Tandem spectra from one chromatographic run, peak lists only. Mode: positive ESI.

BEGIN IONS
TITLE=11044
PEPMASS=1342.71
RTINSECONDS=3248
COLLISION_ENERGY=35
875.424 41
922.318 8
968.031 34
1057.771 19
1058.656 19
1098.483 42
1195.985 24
1211.114 45
1225.858 19
1227.486 20
1243.778 27
1246.022 6
1255.718 10
1286.321 100
1292.368 17
1296.842 71
1298.752 64
1325.196 67
1330.012 37
END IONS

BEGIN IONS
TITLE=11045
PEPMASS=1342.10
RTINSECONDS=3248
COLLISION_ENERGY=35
786.500 44
864.466 22
982.462 55
984.609 75
1002.676 17
1134.786 64
1166.119 34
1207.565 100
1292.176 70
1325.033 45
END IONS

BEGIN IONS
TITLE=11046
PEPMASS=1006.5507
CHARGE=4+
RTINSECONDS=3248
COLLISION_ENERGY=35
1877.501 3
1902.621 4
1907.935 15
1933.360 5
1935.832 4
1942.786 4
1946.863 4
1949.704 5
1952.054 6
1958.041 4
1970.610 9
1972.973 5
1980.375 4
1982.934 3
1990.121 100
1992.093 6
1993.528 7
1998.682 7
1999.758 8
END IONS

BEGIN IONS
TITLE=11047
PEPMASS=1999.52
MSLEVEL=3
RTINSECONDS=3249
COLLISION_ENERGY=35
1862.222 5
1869.970 3
1880.612 5
1895.779 13
1902.232 5
1912.481 6
1917.702 4
1919.814 6
1933.820 4
1936.584 26
1938.352 4
1942.642 4
1944.564 100
1948.871 9
1954.273 4
1956.605 10
1957.388 6
1958.261 9
1964.429 5
1968.269 4
1972.229 8
1974.112 4
1979.620 4
1980.906 4
1984.033 5
1989.337 9
1995.338 4
1995.974 18
END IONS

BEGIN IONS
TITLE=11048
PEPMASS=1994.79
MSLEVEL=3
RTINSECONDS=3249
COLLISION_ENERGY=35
1832.906 27
1865.907 10
1893.312 20
1899.348 7
1901.455 7
1912.370 9
1922.657 100
1925.353 8
1928.972 19
1934.082 12
1937.625 63
1939.958 17
1940.970 8
1941.590 15
1942.958 22
1944.519 13
1948.163 8
1955.901 36
1959.503 9
1967.959 21
1970.542 7
1972.629 8
1974.269 8
1981.095 29
1982.253 8
1987.533 90
1989.489 12
1991.565 56
END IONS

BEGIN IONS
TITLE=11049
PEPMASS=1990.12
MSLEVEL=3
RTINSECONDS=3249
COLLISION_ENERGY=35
1800.454 3
1829.819 4
1846.738 11
1878.239 7
1885.527 5
1890.770 6
1914.069 3
1919.557 3
1949.073 14
1967.519 14
1968.159 15
1970.517 11
1974.060 100
1975.897 3
1980.127 3
1981.417 20
1987.908 4
END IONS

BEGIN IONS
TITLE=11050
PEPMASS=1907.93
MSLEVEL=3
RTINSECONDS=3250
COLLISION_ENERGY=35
679.331 21
1609.320 10
1641.128 5
1737.533 6
1753.020 6
1755.526 7
1775.388 9
1808.424 15
1810.543 10
1811.998 41
1824.726 9
1829.343 12
1834.970 6
1836.047 30
1839.436 5
1843.091 13
1848.263 100
1852.401 29
1856.211 33
1865.142 68
1873.213 6
1884.257 8
1885.467 16
1887.091 6
1892.506 48
1897.506 6
1898.932 5
1902.513 19
END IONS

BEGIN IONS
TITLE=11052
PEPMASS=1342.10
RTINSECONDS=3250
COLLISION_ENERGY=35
733.652 32
746.445 9
831.535 34
905.643 10
985.549 20
1002.869 38
1008.791 57
1171.289 44
1216.811 21
1244.585 29
1259.493 75
1278.473 57
1283.723 34
1323.640 38
1324.709 100
END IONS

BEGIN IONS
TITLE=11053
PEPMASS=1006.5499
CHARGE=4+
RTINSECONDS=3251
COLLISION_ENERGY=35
966.725 13
977.125 11
1234.585 12
1263.528 11
1876.501 12
1888.306 17
1911.313 16
1921.924 61
1933.187 91
1936.352 29
1938.339 75
1939.585 18
1943.607 12
1965.917 31
1969.179 11
1970.516 10
1972.810 30
1976.198 16
1977.810 46
1979.891 13
1983.436 100
1988.283 82
1990.400 16
1992.529 45
1993.584 21
1995.631 14
1997.122 10
1999.483 32
END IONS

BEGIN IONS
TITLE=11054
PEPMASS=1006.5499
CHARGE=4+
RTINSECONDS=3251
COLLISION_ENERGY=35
583.617 9
968.352 14
969.497 31
989.773 8
1856.354 28
1872.393 10
1890.476 7
1914.374 43
1921.105 10
1945.363 23
1952.750 18
1964.795 16
1965.581 33
1968.391 12
1971.711 35
1975.590 9
1981.097 17
1982.671 32
1985.806 8
1987.075 46
1988.412 7
1989.647 20
1991.264 20
1994.484 7
1995.457 13
1997.942 11
1998.917 8
1999.906 100
END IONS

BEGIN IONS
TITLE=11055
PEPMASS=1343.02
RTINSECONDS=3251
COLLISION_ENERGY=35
638.240 19
768.614 13
785.622 49
802.724 22
833.531 23
849.893 28
1003.549 19
1098.221 23
1098.870 37
1143.894 12
1213.789 6
1267.912 50
1278.929 27
1284.737 59
1298.744 86
1307.746 16
1314.996 33
1325.555 100
END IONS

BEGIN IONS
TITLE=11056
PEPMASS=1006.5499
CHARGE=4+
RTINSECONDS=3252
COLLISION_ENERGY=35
583.548 10
989.677 14
1820.434 18
1840.073 18
1889.183 45
1907.369 16
1911.890 11
1919.768 13
1922.852 14
1924.507 24
1933.281 37
1938.012 59
1939.553 12
1943.974 44
1948.574 35
1952.989 49
1958.002 10
1961.139 40
1965.951 16
1972.889 16
1975.490 22
1976.930 20
1979.608 31
1985.038 13
1987.877 26
1993.451 100
1996.237 28
1998.400 46
END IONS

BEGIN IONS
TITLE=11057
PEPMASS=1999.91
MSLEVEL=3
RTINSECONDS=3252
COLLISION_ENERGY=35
1812.116 19
1858.438 66
1860.530 20
1886.224 35
1901.760 52
1903.075 10
1914.554 17
1916.381 32
1926.127 55
1929.749 13
1930.413 12
1932.896 13
1945.357 17
1946.294 13
1947.938 44
1956.715 10
1962.249 67
1969.514 13
1976.916 15
1979.709 24
1980.547 41
1983.788 29
1984.633 34
1985.924 31
1992.134 17
1994.882 60
1996.271 100
1997.754 87
END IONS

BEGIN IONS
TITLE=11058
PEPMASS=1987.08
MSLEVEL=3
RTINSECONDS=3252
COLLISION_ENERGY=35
1816.469 13
1848.207 6
1853.829 9
1868.576 5
1892.996 17
1895.547 7
1904.766 7
1921.873 14
1927.568 10
1932.301 22
1938.285 10
1940.603 5
1941.416 6
1942.779 6
1943.613 3
1948.173 13
1948.999 3
1963.695 29
1967.012 4
1971.734 100
1972.525 3
1975.863 57
1976.839 9
1978.023 13
1978.942 22
1979.897 24
END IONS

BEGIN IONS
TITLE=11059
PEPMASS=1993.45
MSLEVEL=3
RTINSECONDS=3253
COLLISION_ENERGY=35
1887.674 3
1903.181 3
1943.834 3
1945.440 4
1946.316 6
1958.124 7
1959.201 36
1962.804 41
1965.723 24
1971.531 6
1972.515 5
1975.544 3
1976.240 11
1987.266 100
1988.543 12
1990.636 8
END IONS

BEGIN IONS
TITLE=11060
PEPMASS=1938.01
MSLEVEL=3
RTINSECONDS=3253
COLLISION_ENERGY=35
967.810 6
1784.453 9
1802.505 9
1811.674 18
1830.359 5
1835.586 6
1842.833 7
1844.041 10
1846.073 9
1857.497 13
1862.028 10
1871.222 16
1873.143 19
1878.567 11
1880.738 12
1883.819 5
1889.740 42
1895.644 13
1898.670 5
1901.483 18
1904.501 20
1906.072 5
1908.707 7
1912.404 100
1918.406 13
1929.958 8
1931.230 18
1934.948 10
END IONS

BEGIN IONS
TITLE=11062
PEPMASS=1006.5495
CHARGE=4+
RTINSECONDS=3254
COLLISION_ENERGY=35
908.513 6
1857.923 7
1882.081 9
1894.554 9
1906.912 6
1907.996 12
1913.988 29
1919.337 15
1944.139 8
1945.467 20
1952.654 100
1957.501 23
1961.017 14
1962.360 5
1965.593 20
1970.391 10
1976.174 25
1977.359 40
1980.094 52
1981.600 5
1982.860 24
1984.342 7
1985.910 15
1987.410 9
1988.182 9
1989.602 12
1990.559 30
1997.534 27
END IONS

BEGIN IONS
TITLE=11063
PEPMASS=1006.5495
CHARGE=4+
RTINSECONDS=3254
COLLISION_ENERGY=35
1889.852 20
1916.169 5
1931.078 3
1934.823 3
1939.342 9
1947.691 8
1948.839 5
1950.183 12
1953.473 4
1957.288 3
1960.468 5
1962.362 18
1964.787 29
1978.416 5
1981.371 5
1982.031 3
1985.055 3
1987.428 14
1989.347 28
1991.000 12
1992.043 100
1997.393 6
END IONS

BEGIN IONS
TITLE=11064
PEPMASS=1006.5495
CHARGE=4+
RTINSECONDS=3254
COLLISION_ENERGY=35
1862.685 5
1886.771 5
1928.040 4
1931.327 5
1937.262 5
1950.678 6
1955.095 5
1966.765 4
1970.012 6
1979.434 6
1981.662 5
1987.225 5
1991.461 5
1997.763 100
END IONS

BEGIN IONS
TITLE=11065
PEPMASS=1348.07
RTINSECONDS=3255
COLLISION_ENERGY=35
521.339 21
658.407 12
717.515 14
796.369 40
843.903 54
922.992 26
961.701 27
963.003 32
1004.568 19
1006.443 20
1023.212 36
1032.914 20
1053.291 52
1119.495 67
1153.135 41
1162.192 13
1177.924 77
1189.050 13
1199.630 13
1214.224 46
1230.804 28
1235.696 57
1241.723 59
1267.859 13
1288.891 16
1292.404 48
1324.076 100
1329.742 21
END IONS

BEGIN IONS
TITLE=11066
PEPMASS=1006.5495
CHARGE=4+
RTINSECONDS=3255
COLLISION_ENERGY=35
583.484 5
809.740 4
908.621 4
1880.287 8
1888.020 37
1909.762 22
1911.599 5
1934.857 8
1949.704 11
1955.504 22
1959.100 6
1965.851 12
1967.314 4
1968.277 15
1969.573 29
1971.877 6
1973.963 17
1974.613 8
1975.495 56
1976.681 5
1977.804 6
1979.026 6
1983.219 100
1988.092 17
1992.096 5
1995.230 5
1996.863 4
1998.204 36
END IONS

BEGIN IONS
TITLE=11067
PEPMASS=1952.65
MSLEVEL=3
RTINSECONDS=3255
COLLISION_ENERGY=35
1689.959 11
1735.068 3
1781.526 4
1828.010 16
1835.986 11
1860.673 4
1876.750 5
1881.474 5
1884.719 7
1891.385 10
1892.896 6
1893.798 4
1901.017 56
1905.459 12
1915.105 14
1916.501 33
1924.982 7
1926.642 5
1928.283 7
1935.881 6
1941.843 9
1942.835 22
1943.465 100
1944.356 8
1945.439 6
1946.431 15
1947.726 16
1950.168 16
END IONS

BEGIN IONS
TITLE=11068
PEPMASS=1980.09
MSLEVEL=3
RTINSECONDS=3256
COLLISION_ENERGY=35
1783.644 11
1821.565 16
1841.402 14
1904.559 25
1905.642 10
1906.852 7
1910.802 18
1917.915 6
1921.552 8
1922.194 7
1924.194 66
1930.844 43
1932.060 7
1934.340 100
1941.320 28
1944.106 8
1946.215 7
1950.089 11
1954.877 15
1956.697 8
1960.207 44
1961.508 80
1964.278 14
1967.119 14
1969.666 46
1971.294 8
1974.139 18
1976.667 93
END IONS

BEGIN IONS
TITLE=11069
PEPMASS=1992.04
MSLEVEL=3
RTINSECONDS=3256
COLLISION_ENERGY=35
1866.518 7
1874.583 11
1895.300 11
1909.753 25
1911.603 100
1925.692 45
1930.346 8
1935.546 72
1949.276 92
1951.735 41
1955.915 11
1957.049 8
1958.485 63
1959.812 23
1960.512 7
1962.392 5
1965.296 45
1966.189 7
1970.212 12
1971.115 6
1975.136 10
1976.224 55
1977.700 36
1979.765 16
1980.643 12
1982.687 10
1984.948 5
1988.069 28
END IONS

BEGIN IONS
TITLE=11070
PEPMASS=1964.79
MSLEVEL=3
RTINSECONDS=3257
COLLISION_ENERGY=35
1808.840 5
1860.843 9
1872.198 11
1893.688 29
1895.654 6
1898.265 5
1911.121 3
1911.895 4
1915.458 10
1919.474 4
1921.462 6
1930.165 5
1931.663 100
1935.730 3
1943.396 8
1946.499 8
1955.027 4
1957.595 14
1958.792 10
1959.487 14
1960.250 9
1961.742 25
1962.703 4
END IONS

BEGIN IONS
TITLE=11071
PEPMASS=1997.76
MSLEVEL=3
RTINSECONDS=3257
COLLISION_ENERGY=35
1842.750 12
1850.484 25
1851.525 15
1868.834 12
1900.473 24
1914.154 8
1923.843 23
1926.044 10
1930.024 17
1947.237 26
1948.880 17
1957.303 13
1958.369 12
1962.393 10
1967.296 100
1968.702 15
1972.255 23
1973.285 8
1977.578 20
1978.795 33
1980.898 9
1983.455 91
1985.846 59
1988.731 13
1990.683 37
1992.173 24
1992.927 16
1995.618 79
END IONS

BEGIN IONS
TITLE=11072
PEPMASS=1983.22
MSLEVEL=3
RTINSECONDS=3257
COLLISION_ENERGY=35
1792.904 28
1849.830 21
1854.092 20
1872.177 15
1886.050 14
1895.879 12
1898.870 28
1905.413 44
1911.213 12
1912.870 32
1922.469 65
1941.612 44
1947.174 20
1949.009 44
1951.098 10
1959.107 70
1959.946 12
1961.743 33
1962.659 63
1965.661 20
1968.168 47
1970.985 20
1973.975 16
1975.525 53
1976.873 16
1979.682 14
1980.679 15
1983.193 100
END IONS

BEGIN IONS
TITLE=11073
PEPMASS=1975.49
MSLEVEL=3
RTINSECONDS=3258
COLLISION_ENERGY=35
1735.748 22
1876.861 7
1879.872 23
1891.659 7
1894.609 12
1897.621 3
1901.117 5
1911.017 17
1919.664 8
1928.880 14
1929.516 4
1932.329 3
1933.611 65
1936.043 7
1948.085 44
1949.123 23
1950.653 7
1958.190 11
1959.633 100
1965.204 3
1966.711 20
1967.586 3
1970.384 12
1971.846 75
END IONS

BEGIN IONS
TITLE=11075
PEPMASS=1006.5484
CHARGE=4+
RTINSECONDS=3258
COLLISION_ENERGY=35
583.558 4
980.650 4
1844.023 6
1869.566 14
1882.545 9
1918.488 36
1929.791 9
1931.670 8
1933.004 7
1936.981 62
1939.754 7
1944.040 53
1949.670 4
1953.532 7
1956.145 10
1957.727 10
1960.859 14
1961.672 48
1977.380 7
1978.977 21
1983.697 100
1984.503 33
1993.985 5
1994.972 6
1996.692 6
1997.332 9
1998.476 13
1999.202 8
END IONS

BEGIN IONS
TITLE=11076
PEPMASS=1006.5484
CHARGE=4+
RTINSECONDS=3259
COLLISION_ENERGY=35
1790.745 19
1811.996 13
1852.399 14
1879.132 41
1909.818 16
1915.483 19
1916.127 17
1924.184 18
1926.753 22
1935.566 15
1936.257 45
1942.752 20
1943.953 13
1958.501 25
1969.330 12
1973.928 27
1975.826 24
1977.905 22
1982.170 30
1983.602 18
1984.621 13
1985.480 41
1986.267 14
1991.520 93
1993.413 21
1995.802 13
1998.485 100
1999.257 17
END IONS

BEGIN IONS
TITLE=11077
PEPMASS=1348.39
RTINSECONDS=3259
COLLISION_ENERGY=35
496.345 43
512.337 28
568.370 30
617.557 20
911.493 31
944.356 21
1034.655 32
1075.676 27
1153.021 100
1179.667 20
1213.842 19
1217.509 27
1236.199 32
1239.233 63
1243.826 38
1245.818 96
1254.482 29
1264.852 52
1273.980 54
1290.246 29
1312.539 19
1313.948 19
1315.625 41
1323.324 37
1327.712 57
1331.206 59
1331.835 25
1335.299 27
END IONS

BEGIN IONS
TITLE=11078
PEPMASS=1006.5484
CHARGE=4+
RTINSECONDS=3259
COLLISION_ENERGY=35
908.585 3
924.352 3
1844.781 9
1866.487 24
1870.784 17
1894.316 8
1898.548 100
1899.375 4
1906.028 9
1936.506 8
1947.686 9
1954.910 10
1959.431 18
1963.370 42
1964.442 3
1965.168 8
1967.526 6
1972.582 4
1978.493 4
1979.990 31
1982.815 8
1984.232 4
1986.175 52
1988.205 8
1989.609 40
1995.989 5
1997.422 20
END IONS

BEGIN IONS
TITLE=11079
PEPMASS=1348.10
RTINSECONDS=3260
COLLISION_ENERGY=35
571.290 9
612.507 18
715.342 9
737.579 15
760.703 7
809.494 7
817.535 7
850.361 9
1032.599 7
1058.687 10
1071.465 6
1142.036 14
1153.072 8
1154.502 12
1172.375 8
1178.286 13
1182.570 7
1193.396 26
1194.864 18
1214.209 12
1215.924 14
1239.188 12
1277.806 11
1308.377 15
1316.833 100
1330.588 55
1331.616 43
1337.449 7
END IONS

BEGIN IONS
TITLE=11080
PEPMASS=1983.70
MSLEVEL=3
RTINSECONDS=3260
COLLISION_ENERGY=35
1862.693 12
1865.353 21
1891.969 22
1897.593 20
1905.710 18
1925.295 13
1930.377 60
1932.832 27
1935.688 17
1940.508 60
1943.775 28
1946.731 11
1948.713 38
1954.541 67
1957.260 15
1960.185 10
1962.380 11
1964.096 28
1966.861 100
1969.669 18
1970.489 26
1971.537 15
1972.530 34
1973.820 16
1974.617 27
1975.598 51
1976.301 10
1977.706 16
END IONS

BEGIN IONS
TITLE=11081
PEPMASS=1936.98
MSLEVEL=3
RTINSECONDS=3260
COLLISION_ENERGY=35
1791.657 7
1847.575 8
1856.289 5
1861.329 100
1868.693 6
1873.903 51
1880.942 19
1881.728 9
1884.869 8
1893.254 7
1897.597 18
1900.720 3
1903.898 29
1907.704 6
1908.702 7
1909.876 3
1912.478 4
1917.349 11
1918.550 22
1920.433 62
1923.388 9
1924.141 12
1926.766 21
1927.519 4
1928.490 26
1929.727 3
1931.813 72
1934.778 6
END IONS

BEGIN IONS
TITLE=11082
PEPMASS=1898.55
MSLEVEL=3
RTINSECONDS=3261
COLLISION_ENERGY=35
536.347 30
539.325 15
811.541 16
1191.198 4
1598.538 7
1759.124 7
1767.053 8
1772.117 5
1783.744 7
1797.372 4
1799.096 3
1825.164 5
1828.080 5
1833.484 3
1838.972 5
1847.747 5
1849.231 11
1849.896 16
1861.951 6
1871.996 8
1891.573 5
1892.720 11
1896.584 100
END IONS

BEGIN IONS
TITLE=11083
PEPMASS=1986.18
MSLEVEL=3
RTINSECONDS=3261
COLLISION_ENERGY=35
1881.356 6
1885.785 6
1918.403 10
1919.179 4
1920.226 4
1928.681 10
1929.915 7
1940.738 16
1942.947 28
1947.772 3
1951.470 4
1962.477 5
1969.535 100
1970.985 31
1971.905 3
1972.876 25
1974.824 11
1981.354 5
1983.991 11
END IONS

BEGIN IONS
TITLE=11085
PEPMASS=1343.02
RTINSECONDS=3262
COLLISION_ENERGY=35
494.589 14
653.957 14
789.584 16
897.462 14
928.288 23
981.711 31
1010.818 24
1024.607 29
1034.156 20
1097.257 17
1132.779 18
1134.561 61
1135.526 16
1173.663 73
1215.048 19
1225.834 52
1235.643 34
1238.991 17
1254.983 100
1259.240 23
1264.483 17
1283.379 46
1284.130 57
1284.842 81
1287.521 63
1307.119 14
1325.743 39
1327.349 15
END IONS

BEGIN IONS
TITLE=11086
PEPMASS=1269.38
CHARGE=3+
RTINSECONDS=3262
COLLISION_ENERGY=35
1809.171 13
1816.172 9
1823.066 6
1841.334 5
1900.057 6
1919.519 5
1927.286 6
1931.154 5
1935.313 6
1947.658 7
1950.844 6
1951.578 11
1954.098 12
1957.595 6
1958.424 5
1959.321 8
1960.197 20
1962.727 7
1971.803 100
1973.735 5
1975.630 7
1978.315 11
1979.376 9
1980.929 6
1984.005 10
1986.332 9
1988.126 11
1989.015 22
END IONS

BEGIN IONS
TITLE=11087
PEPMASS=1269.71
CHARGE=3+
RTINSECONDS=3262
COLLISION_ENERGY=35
1853.731 20
1892.313 12
1912.488 12
1923.746 12
1926.716 30
1928.218 25
1930.152 7
1938.442 7
1940.205 27
1942.668 15
1946.419 6
1948.902 58
1955.484 7
1958.722 6
1960.745 12
1963.831 8
1968.154 18
1976.639 5
1979.129 100
1981.870 14
1987.930 34
1989.776 23
1992.070 10
1993.848 13
1994.722 6
1995.797 13
1996.990 9
1998.223 19
END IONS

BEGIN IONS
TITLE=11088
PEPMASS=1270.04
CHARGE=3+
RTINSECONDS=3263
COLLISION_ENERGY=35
1384.282 5
1850.746 14
1852.443 13
1886.248 11
1901.466 4
1904.275 5
1920.778 7
1935.085 5
1944.878 15
1952.208 14
1957.919 5
1959.463 11
1961.729 9
1965.884 16
1969.794 9
1972.462 7
1974.062 40
1976.264 12
1977.469 35
1982.605 23
1984.419 5
1987.745 12
1991.870 100
1993.104 24
1995.598 4
1996.300 82
1997.570 4
1998.530 31
END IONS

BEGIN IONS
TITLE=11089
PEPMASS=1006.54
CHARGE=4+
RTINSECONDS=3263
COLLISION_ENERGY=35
1853.734 9
1874.425 24
1894.166 11
1899.256 10
1906.776 7
1908.726 17
1927.554 6
1940.002 19
1942.838 94
1944.366 6
1950.705 13
1956.123 17
1957.373 29
1958.840 11
1961.676 20
1962.701 11
1965.135 7
1967.990 100
1970.060 14
1982.006 9
1985.460 7
1986.084 17
1987.998 7
1988.885 68
1993.264 7
1994.880 25
1995.962 10
1997.085 15
END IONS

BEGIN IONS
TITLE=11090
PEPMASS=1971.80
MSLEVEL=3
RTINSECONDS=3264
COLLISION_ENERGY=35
1843.325 5
1869.807 14
1879.528 21
1898.446 17
1900.058 8
1904.026 9
1905.447 100
1908.863 4
1912.522 4
1916.559 12
1919.113 4
1922.546 4
1923.257 40
1940.346 28
1945.424 25
1946.685 83
1949.994 6
1953.010 5
1955.920 52
1957.739 5
1959.193 9
1959.900 20
1961.789 25
1963.737 15
1964.345 8
1965.997 7
1967.954 6
1969.629 16
END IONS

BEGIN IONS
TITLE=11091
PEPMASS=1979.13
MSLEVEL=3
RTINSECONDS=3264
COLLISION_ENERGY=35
1806.124 7
1865.698 3
1876.701 4
1902.977 12
1912.677 6
1914.087 6
1924.872 4
1928.518 4
1929.174 17
1932.386 7
1937.086 18
1939.939 4
1948.087 4
1953.511 5
1956.729 8
1958.052 4
1964.784 3
1968.317 3
1969.815 9
1971.384 16
1972.845 100
1974.820 3
1975.560 24
END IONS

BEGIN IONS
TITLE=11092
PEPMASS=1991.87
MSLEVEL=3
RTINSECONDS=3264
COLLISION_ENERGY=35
1826.666 22
1879.166 48
1886.527 14
1906.845 31
1910.630 13
1919.674 14
1930.252 30
1932.554 16
1933.195 27
1935.638 25
1939.282 31
1940.952 100
1942.647 17
1943.837 43
1947.077 25
1949.515 52
1952.866 14
1954.162 33
1956.046 94
1957.410 40
1960.877 44
1963.181 41
1967.538 18
1975.665 31
1981.703 30
1983.952 18
1986.598 39
1988.745 83
END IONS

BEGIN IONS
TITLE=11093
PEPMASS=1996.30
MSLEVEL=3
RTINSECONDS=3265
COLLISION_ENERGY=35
1668.252 6
1761.563 6
1890.582 9
1893.429 7
1926.784 10
1927.616 22
1928.712 4
1929.877 7
1945.244 34
1947.189 8
1948.161 37
1949.395 7
1951.321 100
1961.025 6
1964.236 9
1966.305 5
1968.227 20
1972.657 11
1975.394 12
1977.293 5
1978.556 5
1982.519 4
1983.343 20
1985.856 5
1986.922 27
1990.682 9
1993.289 5
1994.209 75
END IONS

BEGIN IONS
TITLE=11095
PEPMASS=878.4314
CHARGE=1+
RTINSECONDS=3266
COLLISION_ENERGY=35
437.985 31
454.386 8
484.382 14
487.411 64
489.280 95
560.554 23
605.972 10
634.282 100
685.784 41
766.752 33
790.921 39
797.281 56
814.772 72
815.701 18
824.272 8
854.428 48
855.788 23
857.323 38
861.867 27
868.887 46
870.096 46
END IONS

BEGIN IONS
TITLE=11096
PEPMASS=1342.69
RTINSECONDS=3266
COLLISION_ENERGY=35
409.257 22
626.326 17
720.542 17
1018.544 40
1033.414 27
1120.626 19
1134.878 30
1141.653 26
1152.761 94
1173.170 46
1186.627 28
1196.952 42
1197.958 21
1208.231 25
1209.406 28
1216.336 17
1235.961 36
1237.132 22
1238.054 29
1239.960 28
1249.515 48
1254.943 100
1263.729 39
1264.525 18
1271.779 61
1303.233 21
1311.937 25
1326.993 19
END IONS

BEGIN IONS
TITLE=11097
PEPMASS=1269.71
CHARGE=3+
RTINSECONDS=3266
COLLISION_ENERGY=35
1383.641 11
1873.828 18
1901.604 20
1911.246 11
1920.442 70
1925.975 15
1926.749 16
1934.410 15
1935.090 11
1938.928 22
1942.886 52
1944.064 12
1950.214 20
1953.472 45
1956.149 26
1960.786 26
1961.729 16
1963.073 14
1966.373 78
1971.269 13
1977.188 18
1982.106 48
1985.144 11
1985.872 100
1990.867 13
1992.600 53
1994.646 35
1996.692 61
END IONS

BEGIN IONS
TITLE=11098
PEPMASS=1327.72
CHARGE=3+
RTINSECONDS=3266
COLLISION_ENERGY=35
1181.511 9
1820.990 100
1851.751 28
1875.891 11
1882.883 12
1889.614 16
1892.224 16
1903.547 10
1912.436 34
1926.535 15
1944.756 76
1953.894 15
1955.383 20
1956.770 14
1961.362 32
1961.993 17
1963.419 32
1979.014 11
1984.063 9
1985.455 10
1988.510 21
1989.409 48
1992.486 41
1993.551 9
1994.739 20
1996.446 19
1997.558 12
1999.012 9
END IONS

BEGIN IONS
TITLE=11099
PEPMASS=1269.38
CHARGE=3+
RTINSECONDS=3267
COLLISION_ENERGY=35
1206.820 8
1334.754 9
1795.674 7
1887.570 9
1891.640 7
1896.221 10
1904.940 87
1908.091 12
1910.012 9
1926.850 13
1929.191 86
1939.336 14
1946.759 64
1947.877 9
1950.487 25
1951.453 13
1957.154 25
1959.414 26
1962.797 18
1966.560 68
1968.132 10
1970.079 67
1971.323 10
1973.088 17
1975.341 100
1981.573 7
1991.516 19
1994.599 10
END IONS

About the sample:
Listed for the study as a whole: food metagenome, blank sample
Acquired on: LTQ-FT (Thermo Fisher Scientific)
This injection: food: Cheese (Parmesan); organism: food metagenome
Project: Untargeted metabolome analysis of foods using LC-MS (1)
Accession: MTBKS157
